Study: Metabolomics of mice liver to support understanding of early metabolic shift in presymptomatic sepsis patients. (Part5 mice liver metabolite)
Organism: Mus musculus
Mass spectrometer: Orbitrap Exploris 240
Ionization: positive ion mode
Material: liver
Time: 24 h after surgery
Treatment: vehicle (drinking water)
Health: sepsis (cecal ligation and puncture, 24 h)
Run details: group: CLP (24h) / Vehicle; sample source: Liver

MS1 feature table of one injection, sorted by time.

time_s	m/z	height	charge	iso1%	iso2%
554	711.932	4.1e5	-	-	-
554	705.783	3.3e5	-	-	-
554	886.040	2.3e5	-	-	-
554	834.098	6.7e5	-	-	-
554	789.427	4.8e5	-	-	-
554	837.447	4.7e5	-	-	-
554	675.509	3.4e5	-	-	-
554	705.734	3.0e5	-	-	-
554	788.982	2.3e5	3	194	-
554	708.328	2.2e5	-	-	-
554	790.537	2.0e5	-	-	-
555	834.333	9.7e5	-	-	-
555	788.205	8.4e5	1	52	-
555	709.135	8.4e5	-	-	-
555	675.557	6.2e5	-	-	-
555	675.462	5.4e5	-	-	-
555	746.932	5.1e5	1	57	-
555	751.558	4.6e5	-	-	-
555	886.665	4.1e5	-	-	-
555	710.234	3.8e5	-	-	-
555	830.212	3.5e5	-	-	-
555	712.183	3.3e5	-	-	-
555	945.642	3.0e5	1	73	-
555	790.480	2.7e5	-	-	-
555	708.583	2.0e5	-	-	-
556	394.280	1.2e6	1	23	-
556	746.458	1.2e6	-	-	-
556	834.275	1.2e6	-	-	-
556	746.405	1.2e6	-	-	-
556	834.157	1.1e6	-	-	-
556	886.479	9.0e5	-	-	-
556	886.227	8.8e5	-	-	-
556	746.774	8.1e5	-	-	-
556	789.148	7.6e5	-	-	-
556	746.352	7.3e5	-	-	-
556	709.535	7.0e5	-	-	-
556	787.760	6.7e5	3	187	-
556	886.291	6.1e5	-	-	-
556	834.628	5.4e5	1	62	-
556	323.200	5.0e5	-	-	-
556	750.558	4.5e5	-	-	-
556	835.746	4.5e5	-	-	-
556	742.770	4.3e5	-	-	-
556	945.575	4.3e5	-	-	-
556	747.827	4.1e5	1	71	-
556	415.210	4.0e5	-	-	-
556	945.508	3.8e5	-	-	-
556	708.285	3.8e5	-	-	-
556	783.980	3.5e5	-	-	-
556	837.385	3.1e5	-	-	-
556	829.979	3.0e5	-	-	-
556	889.658	2.8e5	-	-	-
556	837.682	2.3e5	-	-	-
556	123.117	1.9e5	-	-	-
556	883.475	1.6e5	-	-	-
556	787.927	1.4e6	1	25	-
556	465.249	1.1e6	-	-	-
556	834.392	1.1e6	1	62	-
556	487.231	1.1e6	-	-	-
556	787.817	9.8e5	2	48	-
556	709.185	8.8e5	-	-	-
556	363.311	8.3e5	-	-	-
556	834.512	8.1e5	1	51	-
556	834.451	7.6e5	-	-	-
556	747.877	6.5e5	-	-	-
556	886.604	5.8e5	1	71	-
556	579.404	5.3e5	-	-	-
556	318.245	5.3e5	-	-	-
556	109.101	5.0e5	-	-	-
556	95.085	4.7e5	-	-	-
556	301.218	4.6e5	-	-	-
556	790.866	4.3e5	-	-	-
556	385.293	4.3e5	-	-	-
556	835.567	4.1e5	-	-	-
556	790.259	3.8e5	-	-	-
556	742.878	3.7e5	-	-	-
556	783.925	3.7e5	3	85	-
556	675.605	3.7e5	-	-	-
556	835.803	3.7e5	-	-	-
556	749.349	3.4e5	-	-	-
556	946.775	3.3e5	-	-	-
556	503.205	3.2e5	-	-	-
556	945.712	3.2e5	-	-	-
556	830.038	2.9e5	-	-	-
556	834.686	2.8e5	-	-	-
556	712.033	2.5e5	-	-	-
556	886.102	2.5e5	-	-	-
556	306.264	2.5e5	-	-	-
556	833.451	2.4e5	-	-	-
556	836.682	2.4e5	-	-	-
556	829.918	2.3e5	-	-	-
556	675.890	2.2e5	-	-	-
556	81.070	2.1e5	-	-	-
556	783.811	2.1e5	3	155	-
556	637.469	2.1e5	2	75	-
556	792.087	1.8e5	-	-	-
556	203.081	1.6e5	-	-	-
557	746.510	1.2e6	-	-	-
557	709.235	1.2e6	-	-	-
557	886.354	9.9e5	-	-	-
557	788.261	9.0e5	-	-	-
557	834.039	6.8e5	-	-	-
557	791.033	5.8e5	-	-	-
557	945.442	5.0e5	-	-	-
557	675.415	4.8e5	-	-	-
557	784.094	4.6e5	-	-	-
557	788.373	4.4e5	-	-	-
557	710.334	4.2e5	-	-	-
557	310.238	3.7e5	-	-	-
557	711.782	3.5e5	-	-	-
557	835.334	3.0e5	-	-	-
557	747.983	2.9e5	-	-	-
557	887.727	2.8e5	-	-	-
557	837.211	2.8e5	-	-	-
557	750.450	2.7e5	-	-	-
557	948.902	2.4e5	-	-	-
558	268.227	1.1e6	-	-	-
558	191.179	8.3e5	-	-	-
558	787.703	6.4e5	-	-	-
558	945.374	5.4e5	-	-	-
558	747.563	5.4e5	-	-	-
558	749.508	5.0e5	-	-	-
558	710.384	4.4e5	-	-	-
558	945.243	2.8e5	-	-	-
558	711.980	2.7e5	-	-	-
558	709.486	7.7e5	-	-	-
558	886.541	7.7e5	-	-	-
558	834.569	6.1e5	-	-	-
558	789.093	2.6e5	-	-	-
559	746.827	6.6e5	-	-	-
559	708.432	1.9e5	-	-	-
560	373.306	6.7e5	-	-	-
560	835.626	2.2e5	-	-	-
560	789.537	2.0e5	-	-	-
560	790.922	4.5e5	-	-	-
561	429.319	6.0e5	-	-	-
561	387.274	5.6e5	-	-	-
561	531.258	5.4e5	1	27	-
561	214.217	1.7e5	-	-	-
561	747.772	4.0e5	-	-	-
561	623.453	1.6e5	-	-	-
561	407.337	1.4e5	-	-	-
561	115.038	1.4e5	-	-	-
563	542.324	8.7e5	-	-	-
563	247.227	4.3e5	-	-	-
563	352.306	1.3e5	-	-	-
563	253.216	1.9e5	-	-	-
564	398.275	1.7e5	-	-	-
564	211.169	1.3e5	-	-	-
565	791.089	2.6e5	-	-	-
565	443.241	1.5e5	-	-	-
565	432.281	1.1e5	-	-	-
565	341.305	1.1e6	1	21	-
565	405.285	7.2e5	1	22	-
565	271.190	4.0e5	-	-	-
565	293.173	2.6e5	-	-	-
565	473.345	2.4e5	-	-	-
565	390.358	2.1e5	-	-	-
565	413.251	2.0e5	-	-	-
565	741.458	1.7e5	-	-	-
566	719.445	2.5e5	2	105	-
566	288.217	2.3e5	-	-	-
566	267.268	1.6e5	-	-	-
566	349.181	1.3e5	-	-	-
567	376.342	1.0e6	1	23	-
567	397.272	5.9e5	-	-	-
567	344.226	2.9e5	-	-	-
567	615.957	1.6e5	-	-	-
567	371.327	1.1e6	1	27	-
567	675.419	5.6e5	2	95	-
567	697.433	3.9e5	2	90	-
567	518.324	3.6e5	-	-	-
567	364.227	1.9e5	-	-	-
567	335.279	1.3e5	-	-	-
568	393.309	2.2e5	-	-	-
568	601.440	2.1e5	-	-	-
569	592.373	1.3e6	1	31	-
569	653.406	7.9e5	2	89	-
569	615.456	2.5e5	-	-	-
569	214.217	1.2e5	-	-	-
570	631.393	9.9e5	2	81	-
570	704.515	1.3e5	-	-	-
570	252.997	1.2e5	-	-	-
571	609.380	1.3e6	2	71	-
571	886.415	1.9e5	-	-	-
572	636.399	1.2e6	1	32	-
572	258.243	9.1e5	1	15	-
572	280.225	3.1e5	-	-	-
572	616.463	2.8e5	-	-	-
572	660.489	2.2e5	-	-	-
572	115.039	1.2e5	-	-	-
573	425.215	1.1e6	1	24	-
573	572.437	2.9e5	-	-	-
573	361.222	1.8e5	-	-	-
573	107.070	1.0e6	-	-	-
573	329.160	8.4e5	1	16	-
573	528.411	2.9e5	-	-	-
573	269.209	2.7e5	-	-	-
573	264.253	2.2e5	-	-	-
573	686.440	2.1e5	-	-	-
